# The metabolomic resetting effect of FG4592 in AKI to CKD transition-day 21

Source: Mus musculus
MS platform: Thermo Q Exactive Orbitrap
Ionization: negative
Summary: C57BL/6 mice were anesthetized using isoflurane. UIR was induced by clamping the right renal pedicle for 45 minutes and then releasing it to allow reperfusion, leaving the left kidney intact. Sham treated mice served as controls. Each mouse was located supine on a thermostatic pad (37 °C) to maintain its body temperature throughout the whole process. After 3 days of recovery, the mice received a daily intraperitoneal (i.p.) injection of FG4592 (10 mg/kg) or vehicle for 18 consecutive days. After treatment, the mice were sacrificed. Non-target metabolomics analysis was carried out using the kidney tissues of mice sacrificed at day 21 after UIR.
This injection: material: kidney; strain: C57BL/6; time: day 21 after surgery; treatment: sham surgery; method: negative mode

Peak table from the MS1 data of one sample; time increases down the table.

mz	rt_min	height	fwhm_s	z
182.093	0.80	2.7e4	37	-
170.081	0.81	3.4e4	18	-
133.049	0.81	7.3e4	39	-
171.065	0.81	4.6e4	43	-
131.034	0.82	2.0e5	2	-
152.045	0.82	3.1e4	3	-
130.050	0.83	2.6e5	4	-
125.034	0.83	2.5e5	2	-
127.014	0.83	2.4e5	2	-
194.896	0.83	6.9e4	23	-
194.898	0.83	6.4e4	6	-
158.081	0.83	4.0e5	28	-
235.953	0.83	6.3e4	30	-
313.931	0.83	3.2e4	13	-
147.029	0.84	1.7e5	3	1
195.050	0.84	9.7e4	36	-
159.102	0.84	3.7e4	11	-
152.071	0.84	2.6e4	10	-
130.086	0.84	6.5e5	5	-
117.018	0.84	2.7e5	1	-
194.914	0.84	6.0e4	1	-
274.889	0.85	2.7e4	33	-
134.046	0.85	5.5e5	3	-
122.023	0.85	4.7e5	14	-
175.060	0.85	3.2e4	26	-
200.092	0.85	3.1e4	39	-
197.045	0.85	2.5e4	22	-
87.007	0.86	4.2e5	1	-
124.039	0.86	3.4e5	17	-
144.065	0.86	2.5e5	2	-
288.909	0.86	3.9e4	24	-
117.018	0.86	2.9e5	1	-
125.034	0.87	2.2e5	27	-
201.112	0.87	4.1e4	45	-
239.871	0.87	2.8e4	23	-
122.023	0.87	4.6e5	6	-
172.957	0.87	2.1e5	34	-
131.034	0.87	2.0e5	11	-
147.029	0.87	1.6e5	3	-
210.931	0.87	1.3e5	32	-
351.860	0.87	7.4e4	32	-
186.113	0.87	5.5e4	43	-
90.026	0.88	7.1e4	35	-
287.166	0.88	3.9e4	43	-
134.046	0.88	4.7e5	1	-
117.018	0.88	2.7e5	2	-
144.065	0.88	2.4e5	2	1
126.030	0.88	1.9e5	26	-
197.092	0.88	2.5e4	3	-
152.045	0.90	3.2e4	3	-
210.077	0.90	2.9e4	28	-
134.046	0.90	4.8e5	5	-
173.957	0.91	2.7e4	12	-
130.086	0.96	5.7e5	9	-
117.018	0.96	3.0e5	11	-
161.023	0.96	3.2e4	39	-
337.797	0.96	2.5e4	5	-
135.893	0.98	2.1e5	15	1
118.050	0.98	1.7e5	9	-
152.045	0.98	2.9e4	6	-
144.065	1.00	2.4e5	8	-
189.076	1.00	2.6e4	18	-
87.007	1.01	4.0e5	7	-
372.809	1.01	2.7e4	14	-
142.050	1.03	3.2e5	4	-
131.070	1.03	4.8e4	43	-
145.086	1.03	2.7e4	37	-
135.893	1.03	2.0e5	4	1
274.881	1.03	1.6e5	33	-
238.870	1.03	4.5e4	33	-
137.023	1.04	3.0e5	2	-
116.034	1.04	2.1e5	2	-
194.897	1.05	6.6e4	16	-
214.859	1.05	2.9e4	14	-
142.050	1.06	3.1e5	2	-
275.880	1.06	2.8e4	14	-
124.039	1.06	3.1e5	6	-
118.050	1.06	1.6e5	3	-
147.029	1.07	1.6e5	12	-
236.870	1.07	3.0e4	3	-
273.892	1.07	1.3e5	13	-
137.023	1.08	3.0e5	2	-
273.884	1.08	3.6e5	33	-
286.057	1.08	5.4e4	3	-
123.027	1.08	3.7e4	42	-
363.069	1.08	2.9e4	3	-
365.002	1.08	2.7e4	2	-
87.007	1.09	4.0e5	3	-
316.890	1.09	6.6e4	11	-
320.063	1.09	6.0e4	5	-
304.068	1.09	5.3e4	4	-
237.871	1.09	5.2e4	32	-
403.993	1.09	3.1e4	3	-
217.854	1.09	6.9e4	20	-
216.853	1.10	2.8e5	35	-
289.068	1.11	2.2e5	5	1
276.073	1.11	9.5e4	4	-
390.116	1.11	5.9e4	4	-
369.000	1.11	5.3e4	4	-
404.132	1.11	4.3e4	4	-
